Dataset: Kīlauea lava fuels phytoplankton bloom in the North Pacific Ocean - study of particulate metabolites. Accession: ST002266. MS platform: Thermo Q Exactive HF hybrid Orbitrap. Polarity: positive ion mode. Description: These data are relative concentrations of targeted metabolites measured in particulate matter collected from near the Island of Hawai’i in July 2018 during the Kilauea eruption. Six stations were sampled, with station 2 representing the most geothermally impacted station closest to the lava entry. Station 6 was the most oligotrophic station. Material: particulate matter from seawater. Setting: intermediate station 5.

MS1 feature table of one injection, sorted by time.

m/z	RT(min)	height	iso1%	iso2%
368.7186	0.74	3.9e5	-	-
192.8452	0.74	3.7e5	-	-
124.0870	0.74	3.6e5	-	-
252.8008	0.74	3.5e5	-	-
472.6523	0.74	3.5e5	-	-
293.7855	0.74	3.3e5	-	-
346.8882	0.74	3.3e5	-	-
398.7335	0.74	2.9e5	-	-
175.9130	0.74	2.8e5	-	-
119.0834	0.74	2.6e5	-	-
353.7413	0.74	2.6e5	-	-
192.1229	0.74	2.5e5	-	-
640.5370	0.74	2.4e5	-	-
328.7491	0.74	2.4e5	-	-
632.5839	0.74	2.1e5	-	-
698.4956	0.74	2.1e5	-	-
196.0038	0.74	2.0e5	-	-
287.8963	0.74	1.7e5	-	-
278.9007	0.75	8.2e5	27	-
224.8761	0.75	7.0e5	-	-
456.7106	0.75	6.2e5	-	-
256.9839	0.75	6.0e5	-	-
180.8943	0.75	5.7e5	-	-
394.8181	0.75	5.0e5	-	-
191.0735	0.75	5.0e5	-	-
702.4897	0.75	4.7e5	-	-
267.0950	0.75	4.7e5	-	-
174.1124	0.75	4.6e5	-	-
366.7216	0.75	4.3e5	-	-
231.9707	0.75	4.1e5	-	-
700.4925	0.75	4.1e5	-	-
484.6353	0.75	4.0e5	-	-
514.6691	0.75	3.9e5	-	-
642.5341	0.75	3.7e5	-	-
574.6248	0.75	3.7e5	-	-
464.6639	0.75	3.7e5	-	-
542.5934	0.75	3.6e5	-	-
400.7490	0.75	3.5e5	-	-
338.8566	0.75	3.5e5	-	-
311.8169	0.75	3.3e5	-	-
414.6935	0.75	3.3e5	-	-
646.5281	0.75	3.3e5	-	-
540.5967	0.75	3.3e5	-	-
704.4868	0.75	3.3e5	-	-
396.7365	0.75	3.2e5	-	-
185.0920	0.75	3.0e5	-	-
522.6225	0.75	3.0e5	-	-
130.0863	0.75	3.0e5	-	-
502.7039	0.75	2.8e5	-	-
247.9483	0.75	2.7e5	-	-
486.6322	0.75	2.7e5	-	-
183.0363	0.75	2.6e5	-	-
514.6506	0.75	2.6e5	-	-
142.0541	0.75	2.5e5	-	-
512.6537	0.75	2.4e5	-	-
454.7738	0.75	2.4e5	-	-
323.8428	0.75	2.4e5	-	-
238.8530	0.75	2.3e5	-	-
512.6722	0.75	2.1e5	-	-
210.8557	0.75	2.1e5	-	-
602.5759	0.75	2.0e5	-	-
446.7421	0.75	2.0e5	-	-
560.6629	0.75	1.9e5	-	-
336.8593	0.75	6.4e5	-	-
396.7550	0.75	5.8e5	-	-
139.1427	0.75	5.4e5	-	-
223.0633	0.75	4.6e5	-	-
158.1036	0.75	4.6e5	-	-
396.8151	0.75	4.4e5	-	-
119.9877	0.75	4.2e5	-	-
270.9643	0.75	3.8e5	-	-
444.7451	0.75	3.4e5	-	-
270.8691	0.75	3.2e5	-	-
351.7442	0.75	3.1e5	-	-
356.7349	0.75	3.1e5	-	-
326.8305	0.75	3.0e5	-	-
572.6279	0.75	2.8e5	-	-
330.7462	0.75	2.8e5	-	-
291.8303	0.75	2.6e5	-	-
254.8337	0.75	2.6e5	-	-
386.7862	0.75	2.6e5	-	-
294.8849	0.75	2.5e5	-	-
442.7480	0.75	2.5e5	-	-
428.6742	0.75	2.4e5	-	-
208.8586	0.75	2.2e5	-	-
196.8753	0.75	2.2e5	-	-
281.8977	0.75	2.1e5	-	-
154.0361	0.75	2.0e5	-	-
272.9614	0.75	1.8e5	-	-
94.5459	0.76	9.0e5	-	-
215.0161	0.76	7.1e5	-	-
175.1077	0.76	5.6e5	-	-
219.8913	0.76	3.7e5	-	-
214.9425	0.76	3.1e5	-	-
248.9524	0.76	3.0e5	-	-
195.0763	0.76	2.6e5	-	-
239.0947	0.76	2.5e5	-	-
93.0219	0.76	2.2e5	-	-
156.1019	0.76	2.0e5	-	-
296.8821	0.76	2.0e5	-	-
258.9808	0.76	1.9e5	-	-
156.0848	0.76	7.4e5	-	-
348.0702	0.76	4.1e5	-	-
370.0523	0.76	3.2e5	-	-
392.0343	0.76	2.1e5	-	-
142.0097	0.76	1.7e5	-	-
290.0610	0.77	8.7e5	-	-
118.1228	0.77	8.3e5	-	-
167.0735	0.77	7.2e5	-	-
348.0197	0.77	5.2e5	-	-
291.1049	0.77	5.2e5	-	-
127.0728	0.77	4.6e5	-	-
260.9355	0.77	4.6e5	-	-
454.9781	0.77	4.0e5	-	-
229.0426	0.77	3.6e5	-	-
273.0943	0.77	3.1e5	-	-
512.9369	0.77	1.9e5	-	-
118.0351	0.77	9.2e5	-	-
183.0338	0.77	4.7e5	-	-
122.5473	0.77	3.6e5	-	-
145.1083	0.77	3.4e5	-	-
191.0539	0.77	2.8e5	-	-
160.0369	0.77	2.6e5	-	-
103.0507	0.77	2.2e5	-	-
163.0115	0.77	2.1e5	-	-
135.0029	0.78	4.5e5	-	-
262.9326	0.78	3.2e5	-	-
213.0359	0.78	2.3e5	-	-
193.0626	0.78	1.6e5	-	-
126.1027	0.78	1.6e5	-	-
384.7891	0.78	2.5e5	-	-
265.1313	0.78	2.5e5	-	-
97.0401	0.78	2.4e5	-	-
413.0144	0.78	1.6e5	-	-
198.0105	0.78	1.5e5	-	-
391.0324	0.79	3.1e5	-	-
369.0505	0.79	3.1e5	-	-
94.0059	0.79	2.8e5	-	-
630.5867	0.79	1.1e5	-	-
268.8719	0.80	7.2e5	19	-
186.1124	0.80	6.4e5	-	-
328.8276	0.80	2.6e5	-	-
96.0448	0.80	1.3e5	-	-
284.8496	0.80	2.3e5	-	-
296.8117	0.80	1.3e5	-	-
402.7643	0.80	1.2e5	-	-
251.9399	0.81	8.4e5	-	-
130.0500	0.81	5.2e5	-	-
373.0983	0.81	2.9e5	-	-
174.0137	0.81	1.4e5	-	-
210.9133	0.81	1.3e5	-	-
351.1163	0.81	6.2e5	-	-
130.0976	0.81	2.8e5	-	-
236.9980	0.81	1.4e5	-	-
152.0648	0.81	1.4e5	-	-
229.9247	0.81	1.0e5	-	-
168.1018	0.82	2.1e5	-	-
152.0454	0.82	9.8e4	-	-
192.1595	0.83	2.2e5	-	-
271.1288	0.83	2.0e5	-	-
183.9650	0.83	1.1e5	-	-
404.8470	0.83	1.1e5	-	-
178.1226	0.83	1.1e5	-	-
420.8319	0.83	1.0e5	-	-
229.9580	0.83	3.9e5	-	-
338.9594	0.83	1.2e5	-	-
259.1288	0.83	1.2e5	-	-
188.0916	0.83	9.8e4	-	-
332.8754	0.83	8.8e4	-	-
94.5467	0.84	5.8e5	-	-
177.1314	0.84	1.6e5	-	-
364.8105	0.84	1.6e5	-	-
297.9328	0.84	1.4e5	-	-
108.0447	0.84	1.3e5	-	-
372.8235	0.84	1.0e5	-	-
207.0685	0.84	6.7e5	-	-
99.0557	0.84	4.0e5	-	-
352.8445	0.85	1.9e5	-	-
167.0927	0.85	1.6e5	-	-
145.0495	0.85	1.2e5	-	-
330.8628	0.85	1.1e5	-	-
120.0227	0.85	1.1e5	-	-
257.8887	0.85	8.2e4	-	-
228.9239	0.85	7.2e5	-	-
316.9775	0.85	2.1e5	-	-
150.0774	0.85	2.0e5	-	-
313.9104	0.85	1.8e5	-	-
253.9376	0.85	1.0e5	-	-
175.1189	0.85	8.7e4	-	-
174.5267	0.85	7.7e4	-	-
212.0740	0.86	6.3e5	-	-
245.1496	0.86	3.9e5	-	-
306.8517	0.86	3.0e5	-	-
226.8908	0.86	2.0e5	-	-
163.0186	0.86	1.3e5	-	-
315.9435	0.86	1.1e5	-	-
146.0924	0.86	7.2e5	-	-
290.0610	0.86	5.3e5	-	-
168.5649	0.86	3.7e5	-	-
348.0197	0.86	2.6e5	-	-
